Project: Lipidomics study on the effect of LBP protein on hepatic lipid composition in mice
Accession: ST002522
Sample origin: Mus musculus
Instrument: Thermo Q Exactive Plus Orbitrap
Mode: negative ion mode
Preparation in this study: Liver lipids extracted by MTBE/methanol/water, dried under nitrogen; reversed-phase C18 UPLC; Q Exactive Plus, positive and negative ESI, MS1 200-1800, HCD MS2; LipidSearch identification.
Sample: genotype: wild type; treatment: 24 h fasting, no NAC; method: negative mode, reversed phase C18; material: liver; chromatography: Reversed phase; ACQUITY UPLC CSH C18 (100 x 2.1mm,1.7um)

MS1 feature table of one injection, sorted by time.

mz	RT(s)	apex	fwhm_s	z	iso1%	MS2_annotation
782.496	551	2.1e6	8	1	54
231.931	551	1.1e6	27	-	-
1480.038	551	1.1e6	6	1	75
575.539	552	9.5e6	5	1	38
776.524	554	2.4e7	5	1	48
840.576	554	1.6e7	7	1	49
854.554	554	1.1e6	5	1	51
568.495	555	7.3e6	7	1	42	C34H66NO5-
740.524	556	1.4e8	7	1	47
772.529	556	5.7e6	8	-	-	C45H76NO7P [M-H]-
808.512	556	1.7e6	8	1	51	C42H76NNaO10P-
1482.053	556	1.6e6	5	1	80	C82H151N2O16P2-
812.582	560	5.6e6	7	1	51	C44H82NO7P [M+HCOO]-
748.529	562	2.5e6	7	1	47	C43H76NO7P [M-H]-
913.582	563	3.0e6	7	1	50	PI 40:4, C49H87O13P [M-H]-
752.524	563	2.6e6	7	1	45	PE 37:4, C42H76NO8P [M-H]-
764.524	564	3.7e7	9	1	48
816.577	564	2.3e7	7	1	51	PC 35:2, C43H82NO8P [M+HCOO]-
838.597	564	6.0e6	7	1	52
887.565	566	5.2e6	7	1	54	PI 38:3, C47H85O13P [M-H]-
854.592	567	8.3e6	7	1	53	PC 38:4, C46H84NO8P [M+HCOO]-
952.593	567	1.4e6	7	1	58
878.592	568	1.9e8	7	1	54	C48H84NO8P [M+HCOO]-
1712.185	568	3.2e6	5	1	112
219.648	568	2.2e6	7	2	16
946.580	568	2.0e6	8	1	54	C50H86NNaO12P-
219.899	568	1.2e6	7	-	-
904.608	570	2.0e6	6	1	48
722.514	571	6.8e7	7	1	45	C41H74NO7P [M-H]-
1556.106	571	1.1e6	7	1	124
922.582	572	2.2e7	5	1	56
752.524	574	3.6e7	7	1	46
766.539	574	6.7e6	8	1	49
748.529	575	2.1e7	8	1	48	C43H75NO7P-
778.561	578	1.2e8	5	1	45
775.598	578	1.6e7	7	1	48	SM 36:1;O2, C41H83N2O6P [M+HCOO]-
846.549	578	1.8e6	7	1	51
1512.121	578	1.6e6	5	1	103
718.540	578	1.2e6	5	1	38	C39H77NO8P-
774.545	579	2.0e6	13	-	-	C45H78NO7P [M-H]-
1538.138	580	1.3e6	7	1	86
818.571	582	1.8e6	7	1	60	C47H82NO8P [M-H]-
804.576	583	3.2e8	7	1	48
1564.153	583	8.4e6	6	1	95
201.144	583	3.6e6	7	2	14
698.513	583	3.2e6	7	1	39	C39H74NO7P [M-H]-
872.564	583	2.6e6	8	1	51
744.555	583	2.5e6	7	1	48
201.395	583	1.7e6	7	-	-
728.524	585	8.8e6	7	1	45	PE 35:2, C40H76NO8P [M-H]-
201.150	585	1.6e6	7	2	13
1614.169	586	4.4e6	5	1	82
854.592	587	2.6e8	8	1	53	PC 38:4, C46H84NO8P [M+HCOO]-
1664.186	587	3.4e6	6	1	105
213.648	587	2.9e6	8	2	15
1550.117	587	2.7e6	6	1	84
213.899	587	1.5e6	8	-	-
213.655	587	1.3e6	8	-	-
1600.132	589	9.2e6	6	1	101
928.593	589	2.3e6	6	1	53
790.540	590	4.6e8	6	1	50
880.607	590	8.4e6	6	1	61
1582.085	590	7.1e6	5	1	111
858.527	590	2.2e6	11	1	49	C46H78NNaO10P-
816.554	591	4.0e6	6	1	57	PE 42:7, C47H80NO8P [M-H]-
582.511	592	1.4e8	5	1	39	C35H68NO5-
898.582	592	2.5e7	7	1	53
775.551	592	2.8e6	8	1	47	PG 36:1, C42H81O10P [M-H]-
536.504	592	2.6e6	5	1	31
1328.050	592	2.3e6	8	1	93
650.498	592	1.8e6	7	1	31	C36H69NNaO7-
572.482	594	4.0e6	5	1	35
599.501	594	2.1e6	5	1	38
736.530	595	1.3e6	5	1	49
748.529	598	2.6e6	7	1	47	C43H76NO7P [M-H]-
690.509	598	1.4e6	7	1	46	PE 32:0, C37H74NO8P [M-H]-
1576.132	598	1.1e6	9	1	110
830.592	599	3.4e8	8	1	51	PC 36:2, C44H84NO8P [M+HCOO]-
1616.184	599	8.3e6	7	1	98
207.648	599	3.8e6	8	2	14
207.899	599	1.9e6	8	-	-
207.654	599	1.6e6	8	2	17
770.570	600	2.2e6	8	1	47
608.527	602	2.6e6	6	1	36	C37H70NO5-
724.529	602	1.8e6	6	1	35
794.573	602	1.1e6	6	-	-	C45H81NO8P-
892.607	603	2.0e6	7	1	62	C50H87NO10P-
716.524	604	2.9e7	7	1	44
874.582	604	5.5e6	7	1	51	C46H85NO12P-
736.531	605	1.9e6	7	1	50
1552.131	607	2.4e6	8	1	91
766.539	610	8.3e8	9	1	48
1534.085	610	2.9e7	6	1	96
766.142	610	1.1e6	9	1	54
1560.100	611	1.9e6	5	1	84
792.555	612	4.0e7	6	1	49	PE 40:5, C45H80NO8P [M-H]-
834.528	612	4.5e6	14	1	54
608.526	612	1.6e6	5	-	-
766.919	612	1.2e6	9	1	65
705.513	613	5.6e6	5	-	-
1480.889	613	3.2e6	5	1	91
885.549	613	1.7e6	8	1	45
293.176	613	1.2e6	8	-	-	C17H25O4-
265.148	613	1.1e6	7	-	-
866.464	613	1.0e6	9	1	79
880.608	615	5.0e6	7	1	51
789.614	615	1.5e6	7	1	51	SM 37:1;O2, C42H85N2O6P [M+HCOO]-
1454.874	616	6.1e6	7	1	75
231.931	616	1.1e6	11	-	-
856.608	618	2.1e7	5	1	50	PC 38:3, C46H86NO8P [M+HCOO]-
584.527	618	8.4e6	7	1	36
818.593	619	3.7e6	8	1	53
1510.085	619	2.0e6	7	1	104
742.539	620	3.1e8	7	1	46
774.545	620	1.7e7	7	1	48	C45H77NO7P-
1486.086	620	6.2e6	5	1	80
750.544	621	1.7e7	7	1	48
810.528	621	4.2e6	15	1	48
804.553	623	8.1e6	5	1	51	PE 41:6, C46H80NO8P [M-H]-
868.608	623	4.4e6	7	1	60	PC 39:4, C47H86NO8P [M+HCOO]-
764.582	623	3.0e6	8	1	50
882.582	624	1.1e6	5	1	51
790.597	625	4.5e6	8	1	53
776.560	627	5.4e6	12	1	51	C45H79NO7P-
729.513	627	1.7e6	6	1	39
628.553	627	1.3e6	6	1	41	C37H74NO6-
862.608	628	1.0e6	6	1	55
596.527	630	7.0e6	6	1	40	C36H70NO5-
586.498	630	1.3e6	7	1	42
780.555	631	1.4e7	7	1	47
840.613	631	2.1e6	8	1	51	C46H86NO7P [M+HCOO]-
755.529	631	1.6e6	8	1	52
752.559	632	3.0e6	7	1	47
804.577	632	1.3e6	20	-	-
792.555	634	3.2e7	7	1	51
860.543	634	1.3e6	7	1	52
844.608	635	7.8e6	7	1	51	PC 37:2, C45H86NO8P [M+HCOO]-
778.569	635	1.2e6	22	1	47
768.555	636	3.5e7	7	1	49
882.624	636	5.1e6	7	1	58
836.542	636	1.6e6	7	1	43	C44H80NNaO10P-
906.624	636	1.0e6	7	1	62	PC 42:6, C50H88NO8P [M+HCOO]-
730.540	639	1.3e6	10	1	38	PE 35:1, C40H78NO8P [M-H]-
750.545	641	5.0e7	7	1	48	PE O-38:5, C43H78NO7P [M-H]-
700.529	641	3.3e6	7	1	44	C39H76NO7P [M-H]-
818.533	641	1.7e6	7	1	49
780.555	642	2.5e7	7	1	50
776.560	642	7.3e6	7	1	45	C45H80NO7P [M-H]-
686.573	642	1.8e6	7	1	48	C43H76NO5-
806.593	647	1.7e7	7	1	48
829.645	649	8.6e6	7	1	53	C46H90N2O8P-
1468.890	649	2.5e6	7	1	79
803.629	650	1.9e7	7	1	49	SM 38:1;O2, C43H87N2O6P [M+HCOO]-
1185.736	651	6.4e6	29	1	71
752.560	651	5.7e6	7	1	45
731.528	651	1.4e6	6	1	43
832.608	653	4.4e7	8	1	51
900.595	653	1.6e6	8	1	57
778.576	653	1.4e6	7	1	60	C45H82NO7P [M-H]-
756.555	654	6.1e6	7	1	45	PE 37:2, C42H80NO8P [M-H]-
726.545	654	4.6e6	7	1	47	C41H78NO7P [M-H]-
794.571	656	3.2e7	5	1	51
818.571	656	2.8e6	7	1	53
882.623	656	2.7e6	8	1	49	PC 40:4, C48H88NO8P [M+HCOO]-
855.660	657	2.3e7	8	1	53	SM 42:3;O2, C47H91N2O6P [M+HCOO]-
923.648	657	1.1e6	7	1	56	C49H93N2NaO10P-
829.645	660	6.2e6	8	1	50	C46H90N2O8P-
859.627	661	2.2e6	15	-	-
208.064	662	1.3e6	18	-	-
820.586	662	1.2e6	6	1	51
681.513	664	8.9e6	7	1	42
637.506	664	2.6e6	6	1	45
680.515	664	2.1e6	8	-	-
762.508	664	1.8e6	15	-	-	PE 38:6, C43H74NO8P [M-H]-
627.477	664	1.5e6	7	1	39
888.618	664	1.3e6	6	2	100
764.561	664	1.1e6	6	1	42
1207.718	664	1.0e6	15	1	70
610.542	665	1.4e8	7	1	41	C37H72NO5-
600.514	665	1.4e7	5	1	40
627.532	665	3.8e6	5	1	35
728.560	665	3.6e6	8	1	48	PE O-36:2, C41H80NO7P [M-H]-
564.537	665	3.1e6	7	1	39
776.560	666	3.6e6	8	1	48	C45H80NO7P [M-H]-
718.540	668	7.0e6	7	1	45
858.624	668	4.6e6	15	-	-	PC 38:2, C46H88NO8P [M+HCOO]-
707.528	669	8.8e6	10	1	43
663.521	669	5.1e6	7	1	48
653.493	669	2.2e6	8	1	45
706.532	669	2.0e6	10	-	-
265.148	669	1.7e6	21	1	13
752.560	671	3.4e6	8	1	53	C43H80NO7P [M-H]-
744.555	672	3.7e7	8	1	47
812.543	672	2.2e6	8	1	45
770.571	673	5.8e6	14	1	51	PE 38:2, C43H82NO8P [M-H]-
820.586	673	2.4e6	7	1	53	PE 42:5, C47H84NO8P [M-H]-
636.558	675	7.4e6	6	1	43	C39H74NO5-
800.626	675	3.6e6	7	1	54	C45H86NO10-
626.529	675	2.3e6	6	-	-
790.598	675	2.0e6	7	1	56
